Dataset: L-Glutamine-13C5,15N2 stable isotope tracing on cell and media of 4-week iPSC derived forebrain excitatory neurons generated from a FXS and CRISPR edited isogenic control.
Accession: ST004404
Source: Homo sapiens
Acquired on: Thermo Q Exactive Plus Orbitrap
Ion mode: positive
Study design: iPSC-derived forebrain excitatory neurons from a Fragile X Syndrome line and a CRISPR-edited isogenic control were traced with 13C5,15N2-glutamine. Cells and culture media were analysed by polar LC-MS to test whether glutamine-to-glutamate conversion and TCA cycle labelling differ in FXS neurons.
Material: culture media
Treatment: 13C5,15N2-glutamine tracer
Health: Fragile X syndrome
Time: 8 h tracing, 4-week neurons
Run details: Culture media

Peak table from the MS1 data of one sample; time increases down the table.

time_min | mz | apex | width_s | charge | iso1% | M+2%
11.34 | 192.138 | 4.4e4 | 35 | - | - | -
11.34 | 297.243 | 4.3e4 | 55 | - | - | -
11.34 | 139.098 | 4.3e4 | 25 | - | - | -
11.34 | 232.170 | 3.8e4 | 44 | - | - | -
11.37 | 369.250 | 9.8e4 | 22 | - | - | -
11.37 | 278.881 | 7.6e4 | 86 | - | - | -
11.37 | 198.128 | 5.0e4 | 17 | - | - | -
11.37 | 76.040 | 4.5e4 | 23 | - | - | -
11.39 | 314.269 | 6.6e4 | 61 | - | - | -
11.39 | 106.053 | 5.0e4 | 23 | - | - | -
11.39 | 117.091 | 4.4e4 | 33 | - | - | -
11.39 | 174.149 | 3.7e4 | 22 | - | - | -
11.39 | 178.108 | 3.5e4 | 26 | - | - | -
11.39 | 107.086 | 3.2e4 | 15 | - | - | -
11.42 | 187.144 | 4.7e4 | 29 | - | - | -
11.42 | 179.118 | 3.8e4 | 7 | - | - | -
11.42 | 133.105 | 3.8e4 | 9 | - | - | -
11.42 | 200.165 | 3.7e4 | 23 | - | - | -
11.42 | 149.096 | 3.6e4 | 9 | - | - | -
11.42 | 75.058 | 3.6e4 | 31 | - | - | -
11.42 | 220.206 | 3.3e4 | 16 | - | - | -
11.44 | 262.907 | 3.1e5 | 90 | - | - | -
11.44 | 189.123 | 4.8e4 | 48 | - | - | -
11.44 | 105.034 | 4.3e4 | 35 | - | - | -
11.44 | 281.164 | 3.8e4 | 15 | - | - | -
11.44 | 221.017 | 3.1e4 | 12 | - | - | -
11.44 | 220.170 | 2.9e4 | 15 | - | - | -
11.46 | 133.097 | 4.8e5 | 22 | - | - | -
11.46 | 185.129 | 6.5e4 | 29 | - | - | -
11.46 | 290.269 | 5.7e4 | 158 | - | - | -
11.46 | 424.102 | 5.4e4 | 13 | - | - | -
11.46 | 113.060 | 5.1e4 | 42 | - | - | -
11.46 | 150.092 | 5.0e4 | 92 | - | - | -
11.46 | 186.149 | 3.9e4 | 32 | - | - | -
11.46 | 206.190 | 3.7e4 | 6 | - | - | -
11.46 | 143.118 | 3.4e4 | 9 | - | - | -
11.49 | 163.087 | 3.8e4 | 9 | - | - | -
11.49 | 211.108 | 3.7e4 | 23 | - | - | -
11.51 | 284.889 | 7.5e4 | 84 | - | - | -
11.51 | 200.128 | 4.7e4 | 32 | - | - | -
11.54 | 218.984 | 1.4e5 | 97 | - | - | -
11.54 | 184.133 | 5.5e4 | 80 | - | - | -
11.54 | 133.101 | 4.0e4 | 32 | - | - | -
11.54 | 230.175 | 3.7e4 | 23 | - | - | -
11.54 | 401.898 | 3.6e4 | 57 | - | - | -
11.59 | 195.138 | 4.7e4 | 15 | - | - | -
11.59 | 135.117 | 4.1e4 | 28 | - | - | -
11.59 | 172.146 | 4.0e4 | 22 | - | - | -
11.59 | 212.106 | 3.9e4 | 13 | - | - | -
11.61 | 322.966 | 6.2e4 | 93 | - | - | -
11.61 | 357.250 | 5.3e4 | 15 | - | - | -
11.61 | 115.070 | 5.1e4 | 99 | - | - | -
11.61 | 212.087 | 4.7e4 | 41 | - | - | -
11.61 | 406.146 | 3.9e4 | 10 | - | - | -
11.61 | 178.086 | 3.6e4 | 33 | - | - | -
11.61 | 124.938 | 3.6e4 | 17 | - | - | -
11.61 | 316.961 | 3.4e4 | 12 | - | - | -
11.61 | 159.157 | 3.4e4 | 20 | - | - | -
11.61 | 132.056 | 3.2e4 | 12 | - | - | -
11.63 | 194.154 | 4.3e4 | 32 | - | - | -
11.66 | 157.170 | 1.5e5 | 65 | - | - | -
11.66 | 173.129 | 5.4e4 | 126 | - | - | -
11.66 | 325.903 | 4.2e4 | 41 | - | - | -
11.66 | 163.087 | 4.2e4 | 17 | - | - | -
11.66 | 122.060 | 3.5e4 | 20 | - | - | -
11.66 | 285.181 | 3.4e4 | 10 | - | - | -
11.68 | 121.076 | 6.1e4 | 160 | - | - | -
11.68 | 365.207 | 3.8e4 | 31 | - | - | -
11.68 | 209.190 | 3.7e4 | 22 | - | - | -
11.68 | 114.105 | 3.4e4 | 15 | - | - | -
11.68 | 179.118 | 3.3e4 | 10 | - | - | -
11.71 | 94.046 | 6.1e4 | 42 | - | - | -
11.73 | 144.102 | 1.8e5 | 45 | - | - | -
11.73 | 135.081 | 4.0e4 | 9 | - | - | -
11.73 | 209.154 | 3.9e4 | 28 | - | - | -
11.73 | 188.107 | 3.8e4 | 9 | - | - | -
11.73 | 111.075 | 3.7e4 | 12 | - | - | -
11.75 | 161.129 | 2.0e5 | 22 | - | - | -
11.75 | 164.107 | 5.0e4 | 60 | - | - | -
11.75 | 235.181 | 4.5e4 | 58 | - | - | -
11.75 | 127.062 | 4.2e4 | 30 | - | - | -
11.75 | 133.086 | 4.1e4 | 28 | - | - | -
11.75 | 185.184 | 4.1e4 | 22 | - | - | -
11.75 | 105.074 | 4.1e4 | 16 | - | - | -
11.75 | 244.903 | 3.1e4 | 15 | - | - | -
11.80 | 243.158 | 8.6e4 | 12 | - | - | -
11.80 | 74.099 | 6.4e4 | 52 | - | - | -
11.80 | 311.269 | 4.6e4 | 38 | - | - | -
11.83 | 139.018 | 5.4e5 | 23 | - | - | -
11.83 | 340.884 | 7.7e4 | 83 | - | - | -
11.83 | 129.055 | 5.4e4 | 96 | - | - | -
11.83 | 167.154 | 4.6e4 | 49 | - | - | -
11.83 | 234.149 | 3.5e4 | 15 | - | - | -
11.85 | 146.165 | 7.8e5 | 35 | - | - | -
11.85 | 242.999 | 1.2e5 | 71 | - | - | -
11.85 | 180.904 | 1.1e5 | 86 | - | - | -
11.85 | 242.907 | 9.9e4 | 52 | - | - | -
11.85 | 523.998 | 8.5e4 | 28 | - | - | -
11.85 | 99.067 | 6.0e4 | 132 | - | - | -
11.85 | 150.066 | 4.5e4 | 49 | - | - | -
11.85 | 174.149 | 4.2e4 | 12 | - | - | -
11.85 | 302.966 | 3.7e4 | 12 | - | - | -
11.88 | 222.921 | 9.2e4 | 62 | - | - | -
11.88 | 286.311 | 5.1e4 | 97 | - | - | -
11.88 | 168.113 | 5.0e4 | 20 | - | - | -
11.88 | 215.158 | 4.4e4 | 63 | - | - | -
11.88 | 200.237 | 4.1e4 | 12 | - | - | -
11.88 | 179.118 | 3.9e4 | 12 | - | - | -
11.88 | 198.149 | 3.9e4 | 19 | - | - | -
11.90 | 175.144 | 8.6e4 | 23 | - | - | -
11.90 | 137.058 | 5.9e4 | 19 | - | - | -
11.92 | 220.925 | 2.3e5 | 86 | - | - | -
11.92 | 223.955 | 1.6e5 | 73 | - | - | -
11.92 | 217.950 | 1.1e5 | 83 | - | - | -
11.92 | 186.912 | 1.0e5 | 58 | - | - | -
11.92 | 152.057 | 4.8e4 | 41 | - | - | -
11.92 | 143.118 | 4.6e4 | 19 | - | - | -
11.92 | 458.848 | 4.3e4 | 23 | - | - | -
11.92 | 190.144 | 3.0e4 | 13 | - | - | -
11.95 | 137.107 | 6.7e4 | 164 | - | - | -
11.95 | 164.093 | 5.6e4 | 105 | - | - | -
11.95 | 383.218 | 5.4e4 | 80 | - | - | -
11.95 | 163.033 | 5.3e4 | 41 | - | - | -
11.95 | 297.243 | 4.7e4 | 13 | - | - | -
11.95 | 221.017 | 4.7e4 | 17 | - | - | -
11.95 | 159.100 | 4.4e4 | 51 | - | - | -
11.95 | 193.109 | 4.1e4 | 74 | - | - | -
11.97 | 83.061 | 7.4e5 | 17 | - | - | -
11.97 | 203.007 | 3.9e5 | 99 | 1 | 15 | -
11.97 | 303.921 | 1.0e5 | 84 | - | - | -
11.97 | 281.939 | 8.1e4 | 94 | - | - | -
11.97 | 325.903 | 5.3e4 | 25 | - | - | -
11.97 | 187.144 | 4.8e4 | 17 | - | - | -
11.97 | 261.952 | 4.3e4 | 54 | - | - | -
11.97 | 195.113 | 4.1e4 | 25 | - | - | -
11.97 | 220.118 | 3.7e4 | 19 | - | - | -
12.00 | 164.930 | 4.6e5 | 87 | - | - | -
12.00 | 201.973 | 1.9e5 | 81 | - | - | -
12.00 | 239.932 | 6.2e4 | 48 | - | - | -
12.00 | 160.181 | 3.6e4 | 33 | - | - | -
12.02 | 137.065 | 3.5e5 | 9 | - | - | -
12.02 | 186.149 | 5.6e4 | 10 | - | - | -
12.02 | 354.036 | 5.6e4 | 74 | - | - | -
12.02 | 204.923 | 5.0e4 | 39 | - | - | -
12.02 | 279.102 | 4.9e4 | 38 | - | - | -
12.02 | 205.086 | 4.8e4 | 80 | - | - | -
12.02 | 108.056 | 4.7e4 | 119 | - | - | -
12.02 | 340.268 | 4.7e4 | 45 | - | - | -
12.02 | 285.181 | 4.4e4 | 10 | - | - | -
12.02 | 226.180 | 4.0e4 | 23 | - | - | -
12.02 | 105.034 | 3.8e4 | 12 | - | - | -
12.04 | 158.922 | 9.5e4 | 86 | - | - | -
12.04 | 280.984 | 5.8e4 | 41 | - | - | -
12.04 | 268.212 | 5.8e4 | 64 | - | - | -
12.04 | 259.957 | 5.3e4 | 81 | - | - | -
12.04 | 105.111 | 5.1e4 | 19 | - | - | -
12.04 | 359.916 | 5.0e4 | 12 | - | - | -
12.04 | 160.116 | 4.1e4 | 28 | - | - | -
12.04 | 254.175 | 4.1e4 | 28 | - | - | -
12.04 | 168.946 | 3.9e4 | 12 | - | - | -
12.07 | 139.078 | 1.5e5 | 22 | - | - | -
12.07 | 144.928 | 1.5e5 | 62 | - | - | -
12.07 | 133.076 | 6.5e4 | 49 | - | - | -
12.07 | 111.044 | 6.0e4 | 7 | - | - | -
12.07 | 168.066 | 5.4e4 | 206 | - | - | -
12.07 | 226.905 | 5.0e4 | 55 | - | - | -
12.07 | 183.113 | 4.6e4 | 22 | - | - | -
12.07 | 115.076 | 4.1e4 | 13 | - | - | -
12.07 | 126.077 | 4.1e4 | 12 | - | - | -
12.09 | 137.075 | 3.8e5 | 19 | - | - | -
12.09 | 137.063 | 1.7e5 | 16 | - | - | -
12.09 | 139.075 | 1.4e5 | 23 | - | - | -
12.09 | 137.124 | 6.7e4 | 13 | - | - | -
12.09 | 149.096 | 4.8e4 | 35 | - | - | -
12.09 | 238.180 | 4.5e4 | 16 | - | - | -
12.12 | 302.966 | 5.7e4 | 13 | - | - | -
12.12 | 223.169 | 5.4e4 | 96 | - | - | -
12.12 | 177.128 | 4.7e4 | 14 | - | - | -
12.12 | 98.080 | 4.1e4 | 14 | - | - | -
12.12 | 236.899 | 4.0e4 | 46 | - | - | -
12.12 | 285.200 | 3.4e4 | 20 | - | - | -
12.14 | 128.954 | 5.4e5 | 67 | - | - | -
12.14 | 93.058 | 7.3e4 | 20 | - | - | -
12.14 | 309.227 | 6.6e4 | 35 | - | - | -
12.14 | 177.102 | 6.1e4 | 51 | - | - | -
12.14 | 365.207 | 5.3e4 | 25 | - | - | -
12.14 | 197.092 | 4.6e4 | 13 | - | - | -
12.14 | 165.071 | 4.5e4 | 51 | - | - | -
12.14 | 221.074 | 4.3e4 | 10 | - | - | -
12.17 | 111.056 | 3.6e5 | 51 | - | - | -
12.17 | 94.066 | 3.0e5 | 25 | - | - | -
12.17 | 255.098 | 7.7e4 | 20 | - | - | -
12.17 | 453.343 | 6.7e4 | 216 | - | - | -
12.17 | 186.961 | 6.5e4 | 110 | - | - | -
12.17 | 106.053 | 6.1e4 | 38 | - | - | -
12.17 | 117.091 | 6.0e4 | 13 | - | - | -
12.17 | 139.098 | 4.8e4 | 22 | - | - | -
12.17 | 119.061 | 4.5e4 | 23 | - | - | -
12.17 | 105.070 | 3.9e4 | 19 | - | - | -
12.19 | 138.068 | 4.0e5 | 19 | - | - | -
